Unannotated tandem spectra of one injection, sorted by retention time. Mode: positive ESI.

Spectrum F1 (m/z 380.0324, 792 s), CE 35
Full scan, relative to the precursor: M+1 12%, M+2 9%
peak_mz <- c(311.952)
intensity <- c(100)

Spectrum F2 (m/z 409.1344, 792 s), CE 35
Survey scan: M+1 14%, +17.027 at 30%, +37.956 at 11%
peak_mz <- c(392.067, 391.066, 388.981, 386.822, 373.170, 367.212, 362.794, 349.140, 348.142, 344.841, 318.955, 311.083, 308.122, 287.162, 277.153, 263.148, 217.159, 200.011, 187.071, 185.940, 159.056, 147.066)
intensity <- c(30, 100, 12, 9, 24, 6, 28, 28, 6, 24, 30, 9, 10, 19, 13, 6, 8, 6, 8, 10, 12, 8)

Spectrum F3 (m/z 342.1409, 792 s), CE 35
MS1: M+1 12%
peak_mz <- c(274.124, 180.090, 163.112)
intensity <- c(2, 100, 2)

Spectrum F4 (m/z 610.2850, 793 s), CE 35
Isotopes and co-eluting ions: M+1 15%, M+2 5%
peak_mz <- c(593.308, 592.213, 578.149, 449.287, 448.202, 437.093, 436.165, 435.142, 398.239, 397.255, 369.216, 368.284, 366.252, 365.380, 349.183, 337.228, 237.233, 236.264, 224.137, 196.209, 195.169, 174.219)
intensity <- c(3, 4, 43, 100, 48, 15, 6, 3, 99, 48, 11, 5, 13, 7, 3, 3, 2, 5, 2, 7, 15, 2)

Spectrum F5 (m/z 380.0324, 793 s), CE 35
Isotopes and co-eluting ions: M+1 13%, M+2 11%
peak_mz <- c(311.957)
intensity <- c(100)

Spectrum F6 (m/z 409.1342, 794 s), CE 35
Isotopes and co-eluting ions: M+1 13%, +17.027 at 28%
peak_mz <- c(400.320, 392.743, 391.178, 381.009, 375.423, 373.327, 363.077, 352.155, 349.014, 333.990, 331.286, 322.906, 311.285, 291.315, 280.166, 279.069, 277.205, 266.221, 260.934, 247.291, 245.296, 217.240)
intensity <- c(18, 10, 100, 10, 14, 14, 24, 7, 30, 9, 22, 19, 8, 10, 28, 15, 14, 12, 10, 12, 41, 13)

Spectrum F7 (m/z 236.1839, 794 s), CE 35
peak_mz <- c(166.168, 86.095)
intensity <- c(18, 100)

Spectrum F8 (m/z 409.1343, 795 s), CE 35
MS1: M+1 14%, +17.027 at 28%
peak_mz <- c(400.422, 391.995, 391.209, 386.056, 373.181, 366.278, 365.301, 363.982, 362.681, 349.110, 337.124, 328.998, 318.233, 291.259, 278.125, 276.891, 259.258, 253.289, 244.297, 217.199, 211.154, 172.128)
intensity <- c(12, 30, 100, 21, 76, 14, 9, 18, 39, 76, 30, 16, 23, 10, 14, 15, 13, 12, 10, 17, 9, 17)

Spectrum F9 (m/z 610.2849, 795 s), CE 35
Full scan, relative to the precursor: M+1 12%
peak_mz <- c(593.293, 592.328, 578.267, 449.193, 448.176, 437.296, 436.281, 435.180, 398.219, 397.207, 381.274, 369.265, 368.177, 366.255, 365.263, 349.226, 337.310, 237.208, 236.176, 196.163, 195.051)
intensity <- c(3, 4, 36, 94, 42, 14, 8, 3, 100, 47, 3, 10, 5, 12, 6, 3, 3, 4, 7, 5, 13)

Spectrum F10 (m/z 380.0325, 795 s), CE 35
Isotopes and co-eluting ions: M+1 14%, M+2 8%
peak_mz <- c(311.917)
intensity <- c(100)

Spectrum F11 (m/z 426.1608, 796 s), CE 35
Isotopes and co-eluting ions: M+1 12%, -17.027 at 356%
peak_mz <- c(414.373, 408.930, 408.135, 379.821, 371.976, 371.090, 362.215, 360.090, 355.090, 351.092, 345.150, 324.022, 317.960, 314.334, 305.120, 303.089, 281.339, 279.284, 277.114, 264.010, 224.143, 156.099)
intensity <- c(4, 100, 29, 4, 7, 6, 3, 29, 3, 5, 4, 3, 5, 13, 3, 3, 4, 6, 10, 5, 6, 6)

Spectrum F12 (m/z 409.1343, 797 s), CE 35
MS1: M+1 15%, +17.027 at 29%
peak_mz <- c(397.773, 392.198, 391.181, 387.187, 377.370, 365.980, 363.082, 360.227, 349.130, 347.247, 334.389, 291.093, 288.946, 281.055, 276.858, 254.987, 251.305, 247.207, 240.214, 226.154, 171.176, 147.194)
intensity <- c(38, 17, 100, 17, 35, 13, 32, 11, 18, 17, 11, 69, 33, 24, 30, 13, 30, 16, 11, 11, 11, 21)

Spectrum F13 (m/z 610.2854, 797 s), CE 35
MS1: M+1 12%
peak_mz <- c(593.341, 592.362, 578.273, 577.386, 449.208, 448.204, 437.243, 436.163, 434.988, 414.167, 398.217, 397.251, 369.263, 368.183, 366.243, 365.200, 337.208, 237.258, 236.263, 224.282, 196.116, 195.070)
intensity <- c(3, 3, 38, 4, 92, 46, 14, 6, 3, 2, 100, 43, 9, 6, 13, 6, 4, 3, 6, 2, 5, 15)

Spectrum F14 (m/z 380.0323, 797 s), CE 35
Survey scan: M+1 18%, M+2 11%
peak_mz <- c(311.903)
intensity <- c(100)

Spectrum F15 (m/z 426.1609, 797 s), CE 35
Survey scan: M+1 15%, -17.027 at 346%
peak_mz <- c(408.975, 408.012, 395.276, 394.466, 392.368, 389.819, 387.279, 381.382, 380.205, 371.039, 369.796, 365.738, 362.297, 360.191, 358.271, 333.979, 311.348, 303.715, 292.298, 279.287, 276.820, 264.239)
intensity <- c(100, 51, 5, 4, 4, 5, 7, 5, 10, 10, 5, 9, 17, 25, 4, 4, 5, 4, 6, 22, 4, 18)

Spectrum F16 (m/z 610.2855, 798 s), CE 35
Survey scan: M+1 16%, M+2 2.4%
peak_mz <- c(593.339, 592.199, 578.246, 577.443, 449.226, 448.210, 437.312, 436.227, 435.270, 434.217, 398.270, 397.238, 381.280, 369.307, 368.180, 366.218, 365.232, 237.254, 236.250, 224.108, 196.201, 195.090)
intensity <- c(3, 4, 34, 3, 93, 43, 10, 8, 4, 3, 100, 46, 3, 9, 7, 11, 6, 5, 8, 3, 5, 14)

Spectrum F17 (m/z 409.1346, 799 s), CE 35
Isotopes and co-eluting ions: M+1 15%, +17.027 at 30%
peak_mz <- c(392.020, 391.044, 377.323, 376.221, 372.928, 363.185, 352.282, 349.185, 347.086, 331.960, 331.246, 320.738, 319.109, 302.214, 295.281, 291.088, 289.015, 276.946, 265.041, 261.053, 219.279, 181.962)
intensity <- c(26, 100, 4, 24, 9, 26, 29, 31, 10, 8, 13, 6, 12, 11, 9, 28, 6, 6, 8, 10, 7, 9)

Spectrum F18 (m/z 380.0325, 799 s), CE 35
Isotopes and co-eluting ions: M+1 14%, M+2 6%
peak_mz <- c(311.955)
intensity <- c(100)

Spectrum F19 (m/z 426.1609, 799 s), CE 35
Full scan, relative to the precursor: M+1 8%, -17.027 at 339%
peak_mz <- c(417.833, 411.049, 409.023, 408.280, 397.450, 390.060, 382.186, 380.132, 369.321, 362.048, 341.782, 332.822, 330.220, 324.007, 297.260, 279.121, 278.245, 264.224, 261.029, 213.155, 160.052, 155.044)
intensity <- c(11, 15, 64, 100, 10, 10, 9, 20, 18, 9, 13, 9, 19, 10, 17, 24, 25, 16, 15, 11, 14, 8)

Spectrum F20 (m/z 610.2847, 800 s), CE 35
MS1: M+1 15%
peak_mz <- c(593.248, 592.285, 578.307, 577.587, 449.250, 448.223, 437.198, 436.203, 435.350, 398.269, 397.261, 369.244, 368.085, 367.157, 366.318, 365.306, 337.323, 237.290, 236.209, 196.160, 195.114, 174.075)
intensity <- c(4, 4, 34, 4, 100, 55, 14, 6, 3, 99, 51, 11, 6, 2, 16, 9, 3, 3, 8, 9, 12, 2)

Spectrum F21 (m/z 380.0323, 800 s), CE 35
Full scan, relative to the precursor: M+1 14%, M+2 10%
peak_mz <- c(311.930)
intensity <- c(100)

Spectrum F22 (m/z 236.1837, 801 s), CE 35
peak_mz <- c(221.089, 190.888, 179.215, 166.120, 151.189)
intensity <- c(4, 2, 2, 100, 6)

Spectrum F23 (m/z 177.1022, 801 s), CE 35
peak_mz <- c(160.100)
intensity <- c(100)

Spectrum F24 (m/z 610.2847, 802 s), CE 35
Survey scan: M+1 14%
peak_mz <- c(593.329, 592.176, 578.230, 561.341, 449.318, 448.259, 437.284, 436.337, 435.219, 398.226, 397.250, 381.183, 369.298, 368.243, 366.242, 365.095, 337.305, 237.252, 236.188, 224.157, 196.151, 195.013)
intensity <- c(3, 4, 37, 2, 99, 54, 13, 7, 3, 100, 40, 2, 9, 5, 15, 9, 3, 4, 8, 3, 6, 17)

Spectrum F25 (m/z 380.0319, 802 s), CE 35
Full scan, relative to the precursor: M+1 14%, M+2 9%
peak_mz <- c(311.923)
intensity <- c(100)

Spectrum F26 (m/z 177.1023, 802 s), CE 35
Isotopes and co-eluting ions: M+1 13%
peak_mz <- c(160.084)
intensity <- c(100)

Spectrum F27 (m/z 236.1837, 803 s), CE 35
peak_mz <- c(166.178, 151.174, 87.113)
intensity <- c(35, 4, 100)

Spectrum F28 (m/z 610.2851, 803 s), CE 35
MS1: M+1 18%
peak_mz <- c(593.263, 592.283, 578.253, 560.832, 449.175, 448.211, 437.225, 436.254, 435.299, 414.249, 398.215, 397.213, 369.298, 368.272, 367.370, 366.264, 365.323, 236.184, 224.119, 196.158, 195.153, 174.187)
intensity <- c(4, 3, 33, 2, 97, 47, 12, 6, 3, 2, 100, 43, 10, 5, 2, 12, 6, 7, 3, 7, 15, 3)

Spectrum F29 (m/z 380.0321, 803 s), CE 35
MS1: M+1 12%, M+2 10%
peak_mz <- c(311.957)
intensity <- c(100)

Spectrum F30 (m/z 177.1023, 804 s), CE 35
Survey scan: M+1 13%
peak_mz <- c(160.144)
intensity <- c(100)

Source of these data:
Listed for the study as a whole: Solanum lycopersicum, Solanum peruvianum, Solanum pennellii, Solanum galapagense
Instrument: LTQ-FT (Thermo Fisher Scientific)
This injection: cultivar: Micro-Tom; tissue: fruit; organism: Solanum lycopersicum
Data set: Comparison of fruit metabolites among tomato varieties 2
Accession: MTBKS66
